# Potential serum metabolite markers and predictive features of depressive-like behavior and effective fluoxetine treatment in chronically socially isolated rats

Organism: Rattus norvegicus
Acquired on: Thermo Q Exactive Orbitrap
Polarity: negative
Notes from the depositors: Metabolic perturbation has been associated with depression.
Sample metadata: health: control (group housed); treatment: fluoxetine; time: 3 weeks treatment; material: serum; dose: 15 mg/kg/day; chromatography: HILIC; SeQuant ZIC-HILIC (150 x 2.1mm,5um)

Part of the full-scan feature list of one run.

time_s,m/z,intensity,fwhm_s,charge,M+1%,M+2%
444,193.816,1.8e4,17,-,-,-
444,69.009,1.7e4,63,-,-,-
444,125.874,1.7e4,13,-,-,-
444,226.065,1.4e4,17,-,-,-
444,229.937,9.5e3,60,-,-,-
444,119.948,9.4e3,20,-,-,-
444,136.016,8.4e3,34,-,-,-
444,185.013,7.9e3,20,-,-,-
448,164.040,4.0e4,13,-,-,-
448,141.869,3.7e4,20,-,-,-
448,167.018,3.6e4,13,-,-,-
448,236.057,3.1e4,30,-,-,-
448,187.943,2.9e4,37,-,-,-
448,143.866,2.6e4,17,-,-,-
448,89.010,1.5e4,30,-,-,-
448,192.929,1.3e4,23,-,-,-
448,305.068,1.1e4,20,-,-,-
448,203.937,7.9e3,27,-,-,-
451,171.078,4.5e5,17,1,7,-
451,810.530,3.3e5,13,1,44,16
451,89.047,8.4e4,50,-,-,-
451,288.620,5.2e4,20,-,-,-
451,199.997,4.4e4,13,-,-,-
451,93.010,3.8e4,47,-,-,-
451,287.612,3.6e4,16,-,-,-
451,188.094,3.1e4,13,-,-,-
451,208.055,2.9e4,63,-,-,-
451,127.089,2.8e4,13,-,-,-
451,144.961,2.0e4,23,-,-,-
454,285.708,4.7e5,10,-,-,-
454,287.705,4.1e5,10,-,-,-
454,412.964,2.8e5,13,1,20,-
454,248.741,2.8e5,20,-,-,-
454,294.065,2.2e5,13,-,-,-
454,206.790,2.2e5,13,-,-,-
454,206.977,2.0e5,13,-,-,-
454,283.710,1.9e5,10,-,-,-
454,166.001,1.8e5,13,-,-,-
454,144.031,1.2e5,30,-,-,-
454,208.787,1.1e5,17,-,-,-
454,233.808,8.8e4,23,-,-,-
454,89.003,8.4e4,37,-,-,-
454,333.007,8.1e4,13,-,-,-
454,252.043,7.5e4,13,-,-,-
454,786.530,7.4e4,10,-,-,-
454,788.544,5.1e4,23,-,-,-
454,435.252,4.6e4,23,-,-,-
454,116.037,4.6e4,23,-,-,-
454,204.052,2.6e4,13,-,-,-
454,146.019,2.4e4,50,-,-,-
454,354.119,2.2e4,20,-,-,-
454,118.017,1.7e4,94,-,-,-
454,89.042,1.5e4,64,-,-,-
454,156.068,1.3e4,54,-,-,-
458,333.653,4.2e5,17,-,-,-
458,252.737,4.2e5,23,-,-,-
458,327.659,2.5e5,17,-,-,-
458,161.010,6.5e4,60,-,-,-
458,275.760,6.4e4,17,-,-,-
458,335.650,5.9e4,13,-,-,-
458,288.975,5.2e4,20,-,-,-
458,286.977,4.8e4,23,-,-,-
458,126.032,2.1e4,30,-,-,-
461,433.236,3.1e5,23,1,23,-
461,220.767,3.0e5,23,-,-,-
461,369.083,2.3e5,13,-,-,-
461,537.162,2.3e5,13,1,30,88
461,258.982,2.2e5,23,1,9,-
461,513.162,1.6e5,13,-,-,-
461,515.160,1.4e5,13,-,-,-
461,178.845,1.0e5,17,-,-,-
461,409.236,9.5e4,20,1,14,-
461,180.843,9.2e4,17,-,-,-
461,257.078,7.0e4,13,-,-,-
461,265.852,7.0e4,20,-,-,-
461,267.850,6.7e4,20,-,-,-
461,186.944,5.4e4,17,-,-,-
461,372.066,5.1e4,17,-,-,-
461,374.064,5.0e4,17,-,-,-
461,308.676,3.7e4,17,-,-,-
461,360.049,3.3e4,13,-,-,-
461,253.002,2.7e4,13,-,-,-
461,198.962,2.1e4,17,-,-,-
461,437.267,1.9e4,13,-,-,-
464,224.763,4.7e5,23,-,-,-
464,126.924,3.1e5,13,-,-,-
464,124.926,3.0e5,13,-,-,-
464,180.828,2.8e5,17,-,-,-
464,184.824,2.5e5,17,-,-,-
464,260.980,2.5e5,23,-,-,-
464,300.683,2.1e5,13,-,-,-
464,387.671,1.9e5,10,-,-,-
464,345.019,1.4e5,17,-,-,-
464,347.017,1.4e5,17,-,-,-
464,390.023,1.2e5,17,-,-,-
464,302.681,1.2e5,17,-,-,-
464,290.695,1.1e5,17,-,-,-
464,304.680,1.1e5,17,-,-,-
464,226.761,1.1e5,23,-,-,-
464,392.021,1.0e5,20,-,-,-
464,308.078,7.7e4,10,-,-,-
464,347.716,7.3e4,17,-,-,-
464,274.996,6.7e4,13,-,-,-
464,343.721,5.7e4,17,-,-,-
464,80.937,5.7e4,10,-,-,-
464,148.905,5.5e4,17,-,-,-
464,228.972,4.8e4,23,-,-,-
464,251.004,4.7e4,13,-,-,-
464,303.681,4.7e4,17,-,-,-
464,146.907,4.1e4,17,-,-,-
464,305.679,3.2e4,17,-,-,-
464,215.770,3.1e4,13,-,-,-
464,358.051,3.1e4,23,-,-,-
468,274.003,3.7e5,13,1,9,-
468,261.007,3.1e5,13,-,-,-
468,265.093,1.4e5,26,-,-,-
468,345.719,1.3e5,17,-,-,-
468,447.060,1.2e5,13,-,-,-
468,306.678,8.0e4,17,-,-,-
468,201.822,5.5e4,26,-,-,-
468,184.946,5.1e4,20,-,-,-
468,199.824,4.3e4,26,-,-,-
468,180.035,3.4e4,17,-,-,-
468,118.006,1.8e4,53,-,-,-
471,287.008,3.7e5,13,1,7,-
471,170.998,2.4e5,10,-,-,-
471,206.790,2.3e5,17,-,-,-
471,204.792,1.4e5,17,-,-,-
471,365.135,1.3e5,17,-,-,-
471,135.031,1.3e5,20,-,-,-
471,304.013,1.1e5,17,-,-,-
471,301.770,5.9e4,13,-,-,-
471,193.036,4.5e4,13,-,-,-
471,207.995,4.0e4,13,-,-,-
471,366.123,3.8e4,20,-,-,-
471,138.031,2.9e4,20,-,-,-
471,311.168,1.5e4,27,-,-,-
474,178.816,2.7e5,20,-,-,-
474,86.000,2.4e5,27,-,-,-
474,75.009,2.0e5,50,-,-,-
474,187.039,1.6e5,17,-,-,-
474,176.818,1.5e5,17,-,-,-
474,180.814,1.1e5,23,-,-,-
474,89.047,8.6e4,50,-,-,-
474,240.979,3.3e4,37,-,-,-
474,180.880,3.1e4,20,-,-,-
474,203.038,2.6e4,13,-,-,-
474,84.991,1.5e4,24,-,-,-
474,203.068,1.4e4,17,-,-,-
478,262.129,2.4e5,10,-,-,-
478,528.310,2.2e5,20,-,-,-
478,526.294,2.1e5,13,1,37,-
478,188.094,1.9e5,10,-,-,-
478,144.104,1.6e5,10,-,-,-
478,106.982,1.5e5,13,-,-,-
478,506.325,1.3e5,10,-,-,-
478,73.030,1.2e5,17,-,-,-
478,155.875,8.8e4,24,-,-,-
478,178.881,7.5e4,30,-,-,-
478,508.341,6.8e4,13,-,-,-
478,387.286,6.8e4,13,-,-,-
478,94.982,4.8e4,13,-,-,-
478,122.977,3.4e4,13,-,-,-
478,232.932,2.8e4,40,-,-,-
478,313.093,2.3e4,17,-,-,-
478,255.087,1.3e4,24,-,-,-
478,77.015,8.2e3,34,-,-,-
481,119.036,3.9e5,20,-,-,-
481,132.869,3.6e5,13,-,-,-
481,129.057,3.2e5,67,-,-,-
481,346.081,3.0e5,10,-,-,-
481,239.077,2.3e5,13,-,-,-
481,66.593,2.0e5,10,-,-,-
481,230.997,1.3e5,27,-,-,-
481,504.310,1.2e5,13,-,-,-
481,160.041,7.8e4,13,-,-,-
481,173.010,6.7e4,27,-,-,-
481,177.041,5.7e4,70,-,-,-
481,151.041,5.2e4,17,-,-,-
481,187.943,5.2e4,20,-,-,-
481,135.972,4.2e4,23,-,-,-
481,204.124,3.2e4,17,-,-,-
481,279.233,3.2e4,13,-,-,-
481,146.047,3.0e4,20,-,-,-
481,182.047,2.5e4,17,-,-,-
481,229.937,2.4e4,17,-,-,-
481,82.030,2.2e4,20,-,-,-
481,138.861,2.1e4,13,-,-,-
481,165.057,2.0e4,37,-,-,-
481,163.909,1.7e4,17,-,-,-
481,469.781,1.7e4,27,-,-,-
481,191.995,1.6e4,20,-,-,-
481,111.010,1.6e4,13,-,-,-
481,109.042,1.5e4,20,-,-,-
481,245.947,1.4e4,13,-,-,-
481,160.063,1.3e4,27,-,-,-
481,99.046,1.3e4,20,-,-,-
484,145.015,4.3e5,50,-,-,-
484,266.088,3.6e5,13,-,-,-
484,153.032,3.4e5,10,-,-,-
484,231.932,3.1e5,20,-,-,-
484,450.262,2.3e5,13,-,-,-
484,134.866,2.3e5,20,-,-,-
484,274.003,2.3e5,13,-,-,-
484,86.000,2.3e5,10,-,-,-
484,258.057,2.3e5,10,-,-,-
484,585.304,2.0e5,10,-,-,-
484,285.062,2.0e5,10,-,-,-
484,242.052,1.7e5,17,-,-,-
484,220.083,1.3e5,13,-,-,-
484,136.864,1.0e5,20,-,-,-
484,310.114,9.1e4,10,-,-,-
484,255.233,7.3e4,13,-,-,-
484,160.898,4.7e4,67,-,-,-
484,162.895,4.6e4,23,-,-,-
484,229.953,3.2e4,20,-,-,-
484,324.073,3.0e4,30,-,-,-
484,140.037,2.8e4,33,-,-,-
484,110.026,2.7e4,17,-,-,-
484,221.013,2.6e4,27,-,-,-
484,115.022,2.3e4,20,-,-,-
484,164.892,1.6e4,17,-,-,-
484,203.937,1.6e4,14,-,-,-
484,188.057,1.5e4,27,-,-,-
484,165.031,1.3e4,24,-,-,-
484,124.042,1.2e4,24,-,-,-
488,160.843,3.8e5,10,-,-,-
488,215.033,3.2e5,17,-,-,-
488,197.808,3.2e5,20,-,-,-
488,195.811,2.2e5,13,-,-,-
488,199.806,1.3e5,20,-,-,-
488,217.030,9.9e4,17,-,-,-
488,233.048,6.8e4,17,-,-,-
488,157.873,5.8e4,24,-,-,-
488,188.950,4.0e4,60,-,-,-
488,277.074,2.4e4,17,-,-,-
488,188.934,1.9e4,34,-,-,-
488,166.052,1.6e4,60,-,-,-
488,115.922,1.4e4,37,-,-,-
488,364.107,1.3e4,17,-,-,-
491,165.079,1.1e5,10,-,-,-
491,635.284,7.4e4,10,-,-,-
491,89.016,4.9e4,47,-,-,-
491,204.031,3.0e4,10,-,-,-
495,852.576,4.6e5,14,1,47,-
495,850.561,4.4e5,14,-,-,-
495,195.051,5.9e4,17,-,-,-
495,215.068,2.5e4,14,-,-,-
495,144.960,2.0e4,40,-,-,-
498,870.586,9.5e4,17,1,54,-
498,824.544,6.1e4,14,-,-,-
498,171.948,5.2e4,14,-,-,-
498,812.581,5.1e4,10,-,-,-
498,868.571,3.0e4,13,-,-,-
498,261.124,2.7e4,20,-,-,-
498,572.299,2.7e4,23,-,-,-
498,766.540,1.3e4,14,-,-,-
501,238.039,3.3e5,10,-,-,-
501,75.009,2.9e5,27,-,-,-
501,816.576,2.4e5,13,1,45,-
501,800.545,2.1e5,10,1,45,-
501,135.026,2.8e4,30,-,-,-
505,209.067,4.5e5,26,-,-,-
505,155.011,3.9e5,23,-,-,-
505,244.109,3.6e5,13,-,-,-
505,788.546,2.6e5,10,1,45,-
505,310.002,2.2e5,10,-,-,-
505,111.021,1.7e5,23,-,-,-
505,520.268,1.6e5,17,1,35,-
505,774.530,1.5e5,10,1,41,-
505,790.559,1.2e5,13,-,-,-
505,255.072,9.8e4,23,-,-,-
505,522.284,7.1e4,23,-,-,-
505,742.539,4.8e4,13,-,-,-
505,524.299,3.3e4,30,-,-,-
508,238.130,3.0e5,13,-,-,-
508,313.056,2.8e5,13,-,-,-
508,233.078,2.5e5,20,-,-,-
508,846.587,2.4e5,13,1,56,-
508,776.546,2.1e5,13,1,43,-
508,184.075,1.8e5,13,-,-,-
508,842.556,1.6e5,17,1,54,-
508,143.047,1.5e5,13,-,-,-
508,844.571,1.2e5,13,1,48,-
508,790.597,1.1e5,13,-,-,-
508,186.072,7.2e4,13,-,-,-
508,816.537,6.5e4,20,-,-,-
511,92.035,4.2e5,100,-,-,-
511,239.077,9.3e4,19,-,-,-
511,89.048,8.6e4,23,-,-,-
511,765.586,6.4e4,13,-,-,-
511,128.961,2.0e4,93,-,-,-
515,285.083,3.1e5,23,-,-,-
515,132.869,2.8e5,10,-,-,-
515,296.081,2.4e5,13,-,-,-
515,248.114,2.3e5,13,-,-,-
515,144.104,2.1e5,13,-,-,-
515,188.094,1.8e5,10,-,-,-
515,134.866,1.6e5,10,-,-,-
515,306.999,1.2e5,20,-,-,-
515,299.098,9.3e4,43,-,-,-
515,89.034,8.3e4,33,-,-,-
515,342.957,8.3e4,20,-,-,-
515,329.108,8.1e4,23,-,-,-
515,308.996,8.0e4,20,-,-,-
515,874.545,7.1e4,13,1,37,-
515,345.104,6.9e4,13,-,-,-
515,160.898,6.7e4,20,-,-,-
515,163.062,6.3e4,56,-,-,-
515,428.177,6.2e4,16,-,-,-
515,859.554,6.2e4,13,-,-,-
515,267.072,5.0e4,33,-,-,-
515,135.035,4.8e4,36,-,-,-
515,138.032,4.3e4,49,-,-,-
515,834.551,3.7e4,20,-,-,-
515,294.179,3.6e4,29,-,-,-
515,162.050,3.4e4,39,-,-,-
515,232.119,2.0e4,16,-,-,-
515,118.052,1.9e4,50,-,-,-
515,95.015,1.8e4,33,-,-,-
515,175.062,1.6e4,60,-,-,-
515,180.901,1.4e4,20,-,-,-
518,133.015,4.3e5,10,-,-,-
518,231.932,3.4e5,23,-,-,-
518,117.021,3.2e5,23,-,-,-
518,147.031,2.6e5,53,1,5,-
518,310.151,2.4e5,13,-,-,-
518,157.099,2.2e5,13,-,-,-
518,116.930,2.0e5,16,-,-,-
518,144.047,1.9e5,13,-,-,-
518,245.043,1.7e5,13,-,-,-
518,131.092,1.6e5,19,-,-,-
518,317.021,1.5e5,13,-,-,-
518,131.036,1.3e5,43,-,-,-
518,223.040,1.1e5,10,-,-,-
518,161.010,7.6e4,26,-,-,-
518,144.031,7.5e4,13,-,-,-
518,187.943,5.8e4,20,-,-,-
518,152.987,5.8e4,16,-,-,-
518,157.013,5.5e4,33,-,-,-
518,80.917,5.5e4,16,-,-,-
518,172.026,4.9e4,13,-,-,-
518,247.041,4.9e4,19,-,-,-
518,89.015,4.6e4,13,-,-,-
518,120.014,4.3e4,53,-,-,-
518,338.091,4.0e4,20,-,-,-
518,265.148,3.7e4,26,-,-,-
518,292.140,3.7e4,16,-,-,-
518,117.930,3.6e4,26,-,-,-
518,210.071,3.4e4,20,-,-,-
518,203.937,3.3e4,13,-,-,-
518,160.045,3.0e4,20,-,-,-
518,253.035,3.0e4,29,-,-,-
518,135.972,2.9e4,23,-,-,-
518,165.041,2.6e4,39,-,-,-
518,78.986,2.4e4,23,-,-,-
518,232.932,2.4e4,23,-,-,-
518,82.946,2.3e4,16,-,-,-
518,88.005,2.1e4,33,-,-,-
518,89.042,1.7e4,56,-,-,-
518,218.067,1.4e4,26,-,-,-
518,229.953,1.4e4,20,-,-,-
518,245.947,1.4e4,23,-,-,-
521,140.011,3.4e5,10,-,-,-
521,225.025,2.3e5,20,-,-,-
521,230.997,2.2e5,16,-,-,-
521,133.052,1.1e5,43,-,-,-
521,89.048,9.5e4,39,-,-,-
521,66.010,8.9e4,20,-,-,-
521,774.841,6.5e4,10,-,-,-
521,240.979,4.5e4,26,-,-,-
521,457.236,4.3e4,26,-,-,-
521,201.023,4.2e4,13,-,-,-
521,138.021,3.4e4,46,-,-,-
521,166.015,3.2e4,53,-,-,-
521,103.005,3.1e4,26,-,-,-
521,115.005,3.0e4,26,-,-,-
521,278.107,3.0e4,13,-,-,-
521,118.017,2.3e4,33,-,-,-
521,235.926,2.2e4,73,-,-,-
521,146.925,1.9e4,70,-,-,-
521,110.001,1.5e4,26,-,-,-
524,190.929,2.8e5,23,-,-,-
524,86.000,2.1e5,23,-,-,-
524,146.940,1.5e5,20,-,-,-
524,89.002,9.8e4,78,-,-,-
524,340.960,8.6e4,20,-,-,-
524,178.881,6.9e4,20,-,-,-
524,150.999,4.7e4,100,-,-,-
524,293.049,4.2e4,20,-,-,-
524,130.931,3.7e4,53,-,-,-
524,159.067,3.5e4,56,-,-,-
524,189.932,3.3e4,33,-,-,-
524,192.929,3.3e4,80,-,-,-
524,127.016,2.8e4,36,-,-,-
524,157.873,2.7e4,33,-,-,-
524,102.950,2.7e4,29,-,-,-
524,171.067,2.1e4,39,-,-,-
524,180.880,1.9e4,23,-,-,-
524,362.875,1.7e4,29,-,-,-
